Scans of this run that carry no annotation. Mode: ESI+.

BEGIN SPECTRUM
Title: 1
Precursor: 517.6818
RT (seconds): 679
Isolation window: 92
mz	height
445.7933	999
441.7972	959
449.7865	456
371.7922	360
442.7955	354
443.7954	327
446.7920	299
447.7953	202
404.7911	193
463.8007	169
459.8074	160
482.8215	144
486.8197	133
439.8036	131
450.7909	119
372.7913	82
444.7988	80
461.8091	70
453.7821	68
483.8226	67
460.8074	65
359.7920	61
367.7948	59
451.7873	57
417.7998	53
467.7957	52
369.8007	49
484.8229	49
403.7861	47
413.7975	47
405.7873	43
500.8343	41
414.8038	40
440.8024	37
400.7894	36
402.7916	35
END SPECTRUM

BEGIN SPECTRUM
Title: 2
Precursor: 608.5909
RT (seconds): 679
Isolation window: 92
mz	height
355.0692	999
441.8004	891
480.7273	799
484.7327	786
585.8074	612
552.6563	612
552.7581	595
549.6440	593
498.7371	581
512.6748	573
452.6979	538
516.7533	507
593.6550	507
221.0890	506
581.6990	502
577.6971	500
562.1977	494
473.7307	486
494.7083	480
609.2695	477
554.7059	473
501.7073	466
486.7242	460
523.7154	460
477.7645	455
493.6720	446
562.7406	423
554.6532	420
464.6670	417
488.7492	411
610.1796	404
597.6179	400
544.7308	399
528.7079	393
556.7446	386
503.7216	384
END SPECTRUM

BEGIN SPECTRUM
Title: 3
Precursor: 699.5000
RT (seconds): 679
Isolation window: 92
mz	height
613.6660	999
489.7614	872
471.6483	815
535.7126	673
658.5521	650
632.5737	637
639.6289	617
528.7162	604
597.7271	596
657.6379	577
551.6824	573
519.6991	556
607.6271	555
598.6476	551
597.6365	550
593.5688	548
489.7106	539
547.7599	527
534.7767	520
632.7108	519
445.7848	515
603.6570	507
555.6715	486
541.6569	480
651.7675	479
536.6996	456
573.6254	449
698.7017	446
565.0316	446
555.7347	442
670.6709	437
660.5889	434
531.6691	432
528.6747	431
636.7038	426
631.8052	424
END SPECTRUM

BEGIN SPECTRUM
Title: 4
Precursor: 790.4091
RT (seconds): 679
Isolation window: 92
mz	height
733.6136	999
674.7150	958
634.6628	929
632.5574	795
616.6476	785
731.5863	684
609.7243	677
706.5527	672
664.5591	598
702.5995	587
618.7094	577
593.6743	565
678.5947	549
644.5229	535
643.6968	535
642.6640	534
678.5459	521
591.7123	513
654.5942	512
713.5507	507
691.8251	499
670.6854	491
645.6420	482
638.6934	479
636.7463	479
633.6422	478
757.5588	464
589.5888	460
586.7551	460
579.6228	457
724.6335	454
719.6310	452
707.5852	449
536.7034	440
679.6469	440
676.5421	439
END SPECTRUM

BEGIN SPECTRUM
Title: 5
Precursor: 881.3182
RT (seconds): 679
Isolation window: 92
mz	height
662.6945	999
750.5722	873
689.6112	837
765.5619	767
741.6846	755
725.5736	747
675.6018	720
832.5068	720
759.5229	687
728.5959	673
704.5644	662
680.7183	651
781.6235	620
778.5718	619
773.5289	617
731.7338	600
720.4431	595
698.5699	586
695.5480	585
753.5499	571
661.6804	570
738.5784	565
733.7848	563
633.6687	558
627.7399	556
714.4850	556
709.5684	554
705.5712	552
791.5077	546
688.5599	545
778.5033	541
762.4119	536
741.5813	528
719.4668	520
687.5911	509
922.0053	505
END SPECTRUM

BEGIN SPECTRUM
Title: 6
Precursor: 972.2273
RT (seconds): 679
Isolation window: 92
mz	height
720.6189	999
743.5538	928
813.4397	728
808.5245	605
751.4734	583
848.5947	558
792.6104	539
895.3797	509
695.0278	504
834.4033	491
816.5770	486
816.6813	486
795.5092	480
767.5955	471
873.5800	471
745.5314	465
742.5817	464
734.6429	461
779.5930	445
702.7018	423
796.0095	420
772.4532	414
666.6591	412
754.6105	409
692.5198	392
881.3573	379
837.4933	369
829.1422	367
810.4487	363
786.5844	358
769.8264	354
735.6177	346
714.5923	341
1013.5410	339
686.7459	334
849.5932	310
END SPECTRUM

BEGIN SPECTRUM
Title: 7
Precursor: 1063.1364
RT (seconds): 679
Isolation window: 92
mz	height
708.5400	999
794.4302	964
841.6011	769
896.4958	595
838.4913	575
822.7105	570
942.4575	542
742.6257	541
870.7038	521
823.7279	507
869.5666	488
974.3477	482
875.5611	457
839.5612	448
982.5645	415
940.4999	406
865.4736	390
830.4415	382
827.4891	381
822.5164	380
819.4971	379
806.6624	376
992.1274	348
975.6348	345
673.6627	344
964.5551	343
945.4291	340
920.4622	335
886.6456	329
873.5447	326
854.0424	323
847.3371	321
845.4352	321
837.4832	320
816.0613	315
813.4998	315
END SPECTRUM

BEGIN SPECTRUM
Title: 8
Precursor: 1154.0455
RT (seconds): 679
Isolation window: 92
mz	height
879.3259	999
898.4353	841
957.5956	782
918.5842	766
880.5215	750
935.5626	730
772.4649	702
944.4492	690
938.4897	688
858.4736	658
826.5639	646
820.5899	643
802.5715	636
969.4136	612
833.4725	608
809.5870	599
892.4888	587
1094.5341	557
982.4855	528
923.3981	512
920.4726	511
830.5420	485
828.5472	485
824.5060	484
1085.6038	462
1028.2860	450
1008.3278	446
965.4517	436
951.4886	433
928.3808	428
895.4554	420
890.3189	419
885.5273	418
875.5403	415
828.0100	404
821.4703	402
END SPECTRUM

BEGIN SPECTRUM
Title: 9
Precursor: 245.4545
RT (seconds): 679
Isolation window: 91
mz	height
269.9546	999
271.9529	856
223.0605	373
182.9594	329
223.9855	312
279.1566	301
149.0203	257
217.1020	221
273.9518	205
281.0467	201
214.9136	184
239.0855	183
205.0831	166
207.0278	158
230.8865	144
190.9348	135
238.9105	114
137.9613	108
267.0591	102
141.9564	99
275.8854	99
208.9415	98
271.1853	95
258.8831	95
241.8843	89
267.1696	87
154.9995	84
270.8864	83
208.0317	82
215.1225	81
273.1640	81
213.1449	79
240.9159	78
221.1475	75
282.0482	69
201.0069	68
END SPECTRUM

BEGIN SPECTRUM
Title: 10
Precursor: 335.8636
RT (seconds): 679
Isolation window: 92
mz	height
281.0485	999
297.0790	635
301.1387	590
282.0484	296
299.0683	244
298.0807	173
313.9041	158
283.0486	138
360.8866	135
258.8616	132
272.8754	126
308.0856	120
300.8708	117
358.8868	98
355.0667	90
371.3115	81
371.0991	80
335.2148	77
302.1426	72
351.2083	70
254.8631	69
333.2090	63
354.9261	62
295.8897	61
341.8983	61
214.9134	61
298.8730	57
314.9020	56
279.8602	54
290.8871	52
353.2293	51
300.2900	51
356.0682	48
365.1871	48
296.8570	48
230.8842	46
END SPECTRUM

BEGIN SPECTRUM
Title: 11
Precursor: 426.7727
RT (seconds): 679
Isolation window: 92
mz	height
449.7917	999
441.7967	629
445.7977	572
371.7913	447
404.7920	380
467.8000	303
421.3248	276
413.8045	256
447.7924	220
442.7976	209
450.7903	199
446.7884	195
393.2936	194
359.7866	186
439.8064	185
367.7998	182
399.3427	159
318.7909	158
372.7916	152
375.7790	151
453.7770	149
463.7981	149
445.1143	148
408.7819	147
443.7984	146
414.8134	145
399.7455	138
369.7970	138
412.8093	137
411.0898	137
368.8030	134
373.7896	132
406.7886	131
417.7918	130
434.8722	124
360.8768	123
END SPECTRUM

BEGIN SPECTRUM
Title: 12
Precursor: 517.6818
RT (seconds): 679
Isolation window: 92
mz	height
445.7928	999
441.8008	946
449.7896	439
371.7939	350
442.7990	343
446.7954	309
443.7993	261
447.7910	190
404.7917	181
459.8067	167
482.8228	130
463.8018	130
372.7902	126
439.8059	122
486.8149	94
450.7843	81
359.7938	80
467.8005	72
413.8062	66
444.8029	57
389.8026	52
464.8033	52
369.7961	51
483.8241	50
460.8096	48
373.7959	46
461.8105	43
367.8014	41
417.8007	41
405.7940	40
484.8233	39
403.7835	36
453.7839	34
402.7988	33
400.7964	33
440.8060	32
END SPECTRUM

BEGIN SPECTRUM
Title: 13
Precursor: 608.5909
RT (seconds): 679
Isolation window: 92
mz	height
355.0675	999
484.7222	998
513.7200	939
502.7460	864
557.7269	797
542.7253	763
604.7338	759
523.7195	728
441.8093	707
399.8123	694
566.7601	688
478.6968	675
288.9198	672
610.1772	667
480.7340	655
501.8144	604
464.8039	602
548.7324	587
512.7299	567
467.8732	563
530.7487	555
569.7362	552
483.7329	551
560.6293	548
558.7449	547
500.8553	539
539.6204	538
531.6689	534
531.7247	534
445.6982	529
509.6605	522
504.6975	498
504.7640	498
580.7234	488
518.6912	483
551.7346	475
END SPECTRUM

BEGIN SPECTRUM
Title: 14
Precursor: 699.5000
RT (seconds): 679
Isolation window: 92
mz	height
594.6621	999
619.5961	519
573.6852	517
667.6378	501
599.6376	493
648.6730	476
551.6063	473
618.6814	429
612.6000	427
570.6752	412
615.6120	410
554.7130	406
653.6507	404
493.1955	383
582.6288	382
870.3804	382
538.7236	367
637.1092	363
565.7661	359
602.7608	353
595.6875	351
592.6496	350
480.8505	347
640.7347	346
518.7819	344
689.1520	340
616.7565	339
489.8144	334
525.6738	330
623.6761	323
620.6415	322
617.7758	321
602.5821	318
602.6608	318
598.6407	317
587.6849	314
END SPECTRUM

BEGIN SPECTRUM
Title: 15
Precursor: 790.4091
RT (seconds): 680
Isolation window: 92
mz	height
570.7015	999
661.6415	860
680.5848	845
664.5880	755
621.6570	730
679.8790	709
648.5416	692
648.5889	639
638.6288	581
576.7542	552
647.6540	532
697.7099	525
719.6425	505
681.6569	491
640.6838	476
632.7990	473
622.6338	470
613.6533	466
610.5367	465
576.7087	452
571.6697	450
554.6715	443
688.7070	439
687.8374	439
683.6964	437
681.5228	437
765.1847	434
630.5523	420
622.0670	417
610.7454	413
609.6885	413
584.8613	405
560.6964	396
627.6797	393
704.6069	389
703.5300	388
END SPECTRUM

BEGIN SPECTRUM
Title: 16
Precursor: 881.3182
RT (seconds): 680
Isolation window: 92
mz	height
759.5524	999
734.6578	859
687.5753	772
704.5945	752
705.7817	722
756.6177	654
663.6847	642
922.0000	619
703.6678	601
775.5245	599
800.6019	577
734.7986	553
731.5588	552
707.5662	542
685.6395	534
651.6100	520
810.5141	516
781.6371	507
743.5940	494
705.6306	481
696.6018	478
683.5528	474
663.5933	467
707.7194	452
620.5488	451
694.1039	448
625.6230	425
675.6985	412
664.5626	409
748.0472	403
763.5811	376
745.5790	371
743.2609	370
741.6212	370
729.5691	367
727.5322	367
END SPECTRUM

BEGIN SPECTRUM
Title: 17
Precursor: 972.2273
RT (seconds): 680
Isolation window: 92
mz	height
714.5928	999
783.5051	837
849.3781	726
838.3549	721
741.6065	712
774.5366	693
830.6588	646
785.4836	628
766.6234	621
742.7383	611
742.8531	611
718.6218	601
864.4800	586
834.7134	576
829.9324	574
804.5427	565
800.7798	564
795.4990	562
767.6244	552
828.4058	538
819.5652	535
882.5624	518
759.9608	515
811.9281	497
794.6536	492
780.5242	487
730.5757	471
822.4807	464
827.6074	430
780.5853	418
758.6467	412
1043.2894	402
812.4911	390
669.5627	387
784.7063	384
889.4850	371
END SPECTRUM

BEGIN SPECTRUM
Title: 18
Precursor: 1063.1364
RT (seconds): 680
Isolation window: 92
mz	height
932.5467	999
765.6412	766
918.3882	610
913.4166	608
877.4788	597
848.4471	586
871.5118	520
856.5065	516
732.7253	511
828.5505	507
807.5002	500
889.4452	450
863.5391	444
819.5753	432
811.7297	430
800.3384	427
753.5653	414
1080.5175	414
955.0158	389
930.0095	384
881.5051	374
867.5114	370
854.4547	368
849.5356	367
850.3217	367
834.4193	363
830.3047	363
828.7798	362
787.4647	353
766.4808	348
388.1544	347
745.5771	344
733.7578	341
726.6234	339
722.4198	338
872.4228	334
END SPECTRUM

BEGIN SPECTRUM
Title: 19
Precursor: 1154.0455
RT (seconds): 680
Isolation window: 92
mz	height
981.5260	999
980.3761	799
896.3757	597
952.4209	566
942.3914	440
917.5606	435
718.6180	427
850.5092	419
1026.4080	409
1018.4583	407
951.2524	393
1048.4285	387
896.4514	382
888.5031	380
853.5231	373
942.5725	367
938.7477	342
897.5535	334
158.9670	322
1008.3727	304
944.4210	294
891.5043	286
853.4821	280
851.4485	279
827.4623	275
1129.5851	268
1110.4937	266
755.4205	263
1017.4457	254
1004.4606	253
978.8724	249
961.4368	247
953.3824	246
926.6912	243
873.4905	236
872.5818	235
END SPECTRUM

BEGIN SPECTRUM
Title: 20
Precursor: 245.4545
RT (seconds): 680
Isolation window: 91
mz	height
269.9558	999
271.9539	776
223.0597	352
182.9586	350
223.9857	281
279.1575	275
149.0207	226
217.1033	211
239.0836	198
281.0479	197
214.9134	192
205.0838	171
273.9503	158
230.8856	147
208.9410	114
207.0282	112
215.1229	111
141.9564	111
137.9614	109
154.9999	106
190.9348	104
201.0052	95
240.9142	93
273.1658	91
241.8818	90
267.0653	82
213.1429	80
275.8847	79
238.9120	78
181.0215	75
224.1251	73
236.9386	71
271.1839	69
221.1493	67
220.0389	66
219.8945	65
END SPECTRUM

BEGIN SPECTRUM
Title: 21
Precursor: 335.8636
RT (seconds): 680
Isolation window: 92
mz	height
281.0488	999
297.0793	623
301.1391	541
282.0493	271
283.0448	189
313.9037	167
298.0808	166
272.8773	128
299.0757	125
308.0858	121
360.8880	116
300.8725	111
299.0572	110
371.0985	104
258.8584	101
333.2017	96
351.2111	93
355.0683	81
302.1408	80
358.8860	77
341.8969	72
300.2871	70
327.0355	69
335.2197	68
254.8705	67
303.8820	61
300.0680	61
214.9135	60
262.8562	58
295.8890	57
331.9120	56
299.8851	53
354.9277	53
362.8838	53
297.8847	50
298.8807	49
END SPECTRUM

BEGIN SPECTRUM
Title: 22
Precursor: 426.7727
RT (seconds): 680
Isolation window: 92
mz	height
449.7883	999
445.7928	681
404.7962	613
441.7988	612
371.7936	543
450.7888	448
421.3273	374
430.8881	322
399.3438	293
447.7938	286
385.8135	279
410.7806	267
359.7918	266
467.8031	264
375.7887	254
367.8039	248
402.7474	227
445.1243	223
413.7995	223
318.7868	221
463.8127	216
372.7990	215
442.7983	214
214.9150	214
446.7979	212
408.7849	210
403.2356	202
425.2082	199
398.7557	197
459.8115	196
255.1938	192
386.8048	190
413.2626	190
393.2921	188
302.8163	187
433.2232	186
END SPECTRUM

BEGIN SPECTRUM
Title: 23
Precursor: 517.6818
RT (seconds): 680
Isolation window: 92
mz	height
445.7929	999
441.7982	927
449.7868	463
442.7985	402
371.7932	338
446.7946	313
443.7985	289
404.7912	185
447.7923	180
482.8271	165
463.8047	159
486.8207	143
459.8098	127
439.8042	118
450.7941	102
372.7911	94
359.7903	82
444.7977	75
467.7948	61
460.8121	60
483.8293	59
369.7967	57
484.8243	54
400.7921	49
367.8036	49
458.8274	49
451.7890	46
440.8000	45
464.8071	44
417.7975	43
402.7943	41
448.7943	41
461.8080	39
373.7933	38
487.8186	35
453.7778	34
END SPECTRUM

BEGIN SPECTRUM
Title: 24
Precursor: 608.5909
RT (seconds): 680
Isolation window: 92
mz	height
355.0663	999
484.7259	788
570.7250	751
526.7094	681
442.8016	679
514.7295	634
356.0765	609
528.6338	602
441.7962	587
503.6827	568
536.7582	566
481.7328	556
480.7209	555
521.6998	538
539.7362	527
504.7176	510
564.0762	498
553.7017	493
463.7481	489
413.8069	479
410.8041	478
518.6631	477
544.7502	469
445.7390	442
579.7202	441
527.7305	441
578.7640	441
574.6316	439
438.7343	439
519.7836	438
516.7238	436
429.7152	434
496.7571	428
585.8058	422
404.7767	421
473.7291	418
END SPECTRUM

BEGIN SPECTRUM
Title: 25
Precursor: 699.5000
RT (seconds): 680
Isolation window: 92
mz	height
597.6881	999
550.6837	752
616.6663	697
598.6547	666
569.6893	650
628.5911	602
580.6218	579
636.6068	526
607.6845	514
595.5937	508
563.6349	495
583.6477	484
521.6369	458
502.7057	431
670.6042	415
637.6498	405
577.7766	404
596.6580	391
577.6157	385
518.7513	383
651.5967	368
522.1635	366
471.2138	365
630.6164	362
626.8682	361
442.8086	354
602.6539	354
596.0972	352
341.0176	340
690.1441	337
689.1466	337
534.6762	333
531.7222	333
525.7269	331
522.6610	330
638.6306	324
END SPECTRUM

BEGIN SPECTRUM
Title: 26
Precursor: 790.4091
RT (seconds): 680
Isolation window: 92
mz	height
697.6766	999
719.6913	839
710.5246	765
684.6569	751
598.6414	734
549.6230	734
668.6999	675
441.8012	631
680.5914	613
594.6077	604
619.5543	584
616.5816	583
610.6061	580
605.7065	578
762.4115	576
595.6790	573
710.5747	556
675.6396	542
656.5982	535
607.6453	515
601.6559	512
676.6512	509
668.5837	506
655.8085	501
655.0571	500
574.5709	500
649.6945	499
637.6765	494
432.8358	489
669.3574	472
666.6526	471
642.6226	463
641.7186	462
615.5787	453
1198.6101	451
605.6536	449
END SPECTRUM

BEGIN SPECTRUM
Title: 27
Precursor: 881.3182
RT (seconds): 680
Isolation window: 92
mz	height
745.5797	999
710.6926	850
811.4779	535
714.4790	501
690.5565	493
731.4979	457
729.4748	456
705.6436	449
764.6312	415
756.5325	413
747.6243	410
740.5334	409
818.6287	403
776.5273	392
675.5320	390
758.5505	388
754.7740	387
656.5648	385
744.4539	384
723.4412	379
721.6858	378
705.5279	374
794.5664	370
597.6978	367
679.5942	367
721.5952	353
708.5340	350
682.5456	343
645.6130	334
120.0751	329
791.5034	317
789.6077	316
774.6243	313
757.6967	310
758.5748	310
748.5013	308
END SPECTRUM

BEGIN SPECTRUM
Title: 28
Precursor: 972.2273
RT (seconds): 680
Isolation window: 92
mz	height
829.4348	999
818.5242	916
685.6401	734
900.3282	720
720.6637	716
822.4423	689
810.5720	684
768.6850	666
867.4473	629
856.4427	625
671.5574	622
808.4603	607
786.5013	599
836.7778	579
732.4725	578
748.6865	548
737.4697	543
822.4866	536
785.6489	523
764.5710	517
1196.6805	461
825.5686	460
819.5410	458
817.8757	458
776.7523	446
773.6240	445
750.5504	439
711.5711	427
939.5933	409
754.5297	403
877.4859	395
846.5317	388
843.4311	388
843.5963	388
837.5011	386
835.5615	386
END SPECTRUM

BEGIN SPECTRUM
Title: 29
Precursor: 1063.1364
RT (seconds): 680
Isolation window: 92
mz	height
817.5504	999
851.5270	679
837.4808	674
969.4921	645
743.5269	635
814.4065	591
924.6700	590
760.5474	571
967.5580	563
914.3685	548
891.5888	541
758.5715	535
798.5578	512
921.4844	471
871.3812	458
750.5227	425
713.4265	415
984.3857	406
980.7319	405
974.4330	404
958.3822	401
913.3836	391
908.7694	390
866.4528	381
859.5485	380
855.3991	379
844.4144	376
843.3169	376
841.3972	375
827.4299	372
812.6925	369
812.4824	369
985.5721	366
788.3713	363
973.5535	363
748.7825	354
END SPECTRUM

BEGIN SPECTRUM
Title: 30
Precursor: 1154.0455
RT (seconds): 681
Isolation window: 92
mz	height
916.5095	999
890.5764	915
963.6000	732
1006.5647	673
972.6299	588
955.3950	583
985.6441	555
846.3478	549
839.4816	478
790.5060	464
978.3192	442
941.4022	434
1150.4891	400
1030.5479	378
1021.4454	377
1017.3022	376
963.3798	366
939.4879	361
936.3911	361
936.4341	361
919.3481	357
907.4638	355
905.4935	355
899.4203	353
891.6831	352
884.3928	350
873.5154	348
867.4286	347
866.5851	347
859.4394	346
793.4643	332
787.8844	331
952.3535	327
927.5178	323
900.5522	318
872.4144	313
END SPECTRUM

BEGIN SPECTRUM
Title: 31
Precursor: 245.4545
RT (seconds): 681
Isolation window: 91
mz	height
269.9551	999
271.9534	907
223.0602	417
223.9851	317
182.9579	311
279.1561	278
149.0206	238
217.1040	237
239.0851	217
205.0826	198
214.9150	180
273.9509	179
281.0479	175
207.0302	152
230.8876	128
190.9366	119
141.9545	116
240.9094	112
275.8901	110
221.1484	107
201.0041	105
208.9412	103
137.9600	101
273.1660	98
154.9998	96
215.1201	92
267.0601	86
271.1842	84
181.0195	78
267.1668	78
238.9146	74
219.8940	72
224.1253	67
235.1667	67
247.9408	67
270.8832	66
END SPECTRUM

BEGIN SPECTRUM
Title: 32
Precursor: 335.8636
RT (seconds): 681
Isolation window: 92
mz	height
281.0464	999
301.1369	618
297.0797	596
282.0467	276
299.0676	244
298.0816	179
313.9002	167
360.8853	166
283.0463	149
258.8589	132
272.8748	114
335.2161	106
355.0671	104
358.8869	101
308.0875	96
371.3152	90
302.1438	88
300.8711	81
300.2849	77
371.0961	71
341.8976	69
351.2102	66
318.8714	62
362.8814	62
214.9154	62
299.8830	60
333.1972	53
327.0380	47
295.8905	46
303.8806	45
354.9294	44
349.1913	44
293.2088	44
129.0525	43
353.2241	43
254.8593	42
END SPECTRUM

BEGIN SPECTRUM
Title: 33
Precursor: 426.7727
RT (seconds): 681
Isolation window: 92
mz	height
449.7843	999
441.7978	540
445.7904	414
371.7921	382
404.7894	347
467.7953	230
450.7839	217
442.7963	207
443.8000	198
453.7915	175
393.2952	160
447.7897	159
413.8008	157
341.0152	152
369.7950	147
421.3284	142
417.8036	139
318.7819	135
430.8715	134
375.7928	130
445.1220	129
399.3424	125
429.0809	124
426.8300	124
402.8045	122
356.8178	122
447.1330	122
425.2064	121
359.8000	118
363.7899	117
406.8029	116
214.9128	114
400.7946	113
463.8001	111
385.2214	111
451.2234	110
END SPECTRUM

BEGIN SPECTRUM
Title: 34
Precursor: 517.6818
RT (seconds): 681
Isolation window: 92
mz	height
445.7923	999
441.7974	917
449.7867	502
442.7965	421
443.7981	361
371.7904	329
446.7947	308
447.7910	203
459.8110	180
404.7889	179
482.8207	157
486.8215	156
439.8063	143
463.8029	123
450.7890	115
372.7930	79
467.7952	68
460.8069	63
483.8223	59
413.8032	54
461.8076	52
369.7947	52
367.7940	51
484.8224	51
444.7980	50
448.7927	50
359.7917	43
373.7941	39
490.8104	39
400.7913	39
389.7980	39
500.8381	37
464.8083	36
417.7978	36
465.8031	35
453.7790	34
END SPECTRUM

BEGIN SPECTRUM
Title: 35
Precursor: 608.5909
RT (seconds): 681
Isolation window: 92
mz	height
355.0661	999
526.7246	699
611.1870	643
515.7488	548
615.1354	535
559.7215	510
474.6994	498
545.7071	460
574.7150	456
570.6685	455
214.9128	454
480.7198	445
528.7318	438
534.7408	411
606.6871	406
551.6756	402
552.6403	388
509.6613	387
506.7010	386
518.6486	376
493.7794	367
488.8193	365
556.7064	359
555.7293	359
499.7314	355
535.7346	352
527.7307	350
443.7971	348
472.7235	345
509.7093	344
539.7426	324
508.6699	315
501.8306	313
607.2511	313
546.6675	312
543.6623	311
END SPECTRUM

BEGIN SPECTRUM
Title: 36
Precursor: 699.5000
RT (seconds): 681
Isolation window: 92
mz	height
602.6719	999
592.6849	932
655.6710	858
570.8162	800
599.6359	762
597.6516	761
553.6393	760
568.6697	714
612.6635	711
480.7358	709
580.1246	692
558.7298	651
606.5563	648
583.7490	607
520.7103	601
765.4995	596
561.7378	596
544.7582	587
593.7012	583
585.6750	579
527.7637	578
559.7275	566
551.5607	562
591.7212	553
655.5507	552
214.9131	544
615.6749	535
612.5615	533
445.8149	531
605.6500	530
601.6649	528
595.1547	525
593.6553	525
587.7058	522
583.6095	520
558.6814	509
END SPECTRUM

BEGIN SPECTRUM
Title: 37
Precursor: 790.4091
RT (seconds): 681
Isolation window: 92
mz	height
729.5867	999
690.5909	623
574.7018	569
761.5742	539
694.7220	515
715.4796	504
647.6185	480
644.5880	478
667.6459	469
619.6257	452
682.5457	438
626.5414	419
609.6788	414
676.6434	399
639.6611	388
680.5933	364
742.6317	361
726.7124	339
723.6566	338
710.7441	335
694.6554	331
655.5914	322
513.8531	316
630.5612	315
624.5897	314
784.9268	313
601.6305	308
594.6546	306
734.6331	303
732.6247	302
571.6217	300
561.6463	298
554.6324	296
701.5739	296
692.5416	294
686.6268	293
END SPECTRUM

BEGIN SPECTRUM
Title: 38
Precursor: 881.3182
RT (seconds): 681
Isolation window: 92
mz	height
787.5889	999
728.5962	795
921.9988	783
710.6028	720
736.5455	699
707.5894	686
734.5551	665
821.4962	633
780.5831	618
728.5070	597
772.5672	546
706.6083	522
781.5958	515
663.5439	506
798.5619	486
790.7036	483
674.5815	478
771.5418	477
747.4258	470
687.5484	451
678.6844	448
801.5695	417
1135.5355	414
747.6129	403
743.5599	402
743.6362	402
730.5431	398
727.5181	397
694.5536	388
685.5913	386
684.4714	385
670.0461	381
746.5732	369
840.1064	356
825.4618	353
793.6207	346
END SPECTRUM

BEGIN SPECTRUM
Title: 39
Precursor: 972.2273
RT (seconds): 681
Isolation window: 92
mz	height
878.5389	999
785.6411	908
785.3695	727
914.7382	706
847.5331	679
780.6342	652
756.6129	642
723.6378	628
824.0724	596
807.6100	589
792.9265	584
615.6171	579
735.4250	562
807.6879	553
888.3964	541
862.4271	533
839.4735	526
821.5606	520
798.5262	513
783.6348	508
853.4124	454
825.5190	447
819.4872	445
756.5288	428
752.5242	427
749.4418	426
746.6973	425
720.5865	418
697.5436	411
129.0972	398
931.5521	396
900.6296	389
892.3963	387
885.5543	386
872.6192	383
860.4114	380
END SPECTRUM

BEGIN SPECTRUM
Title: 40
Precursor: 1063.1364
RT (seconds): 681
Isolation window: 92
mz	height
852.6235	999
870.5148	940
938.4261	903
915.5029	642
840.3934	616
906.5552	604
767.6342	588
951.5427	582
926.7575	575
914.7403	571
886.5325	562
959.5370	548
899.5616	531
978.2553	517
908.4457	498
937.4420	433
937.5497	433
890.5304	422
829.4733	408
820.5003	406
815.4354	404
813.5594	404
792.5980	399
790.7451	398
770.4168	393
1026.1998	378
985.4943	370
947.2328	363
418.8818	362
942.3160	362
927.3519	359
919.4100	358
916.4763	357
908.0712	356
906.9183	355
891.3499	352
END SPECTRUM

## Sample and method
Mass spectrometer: TripleTOF 6600
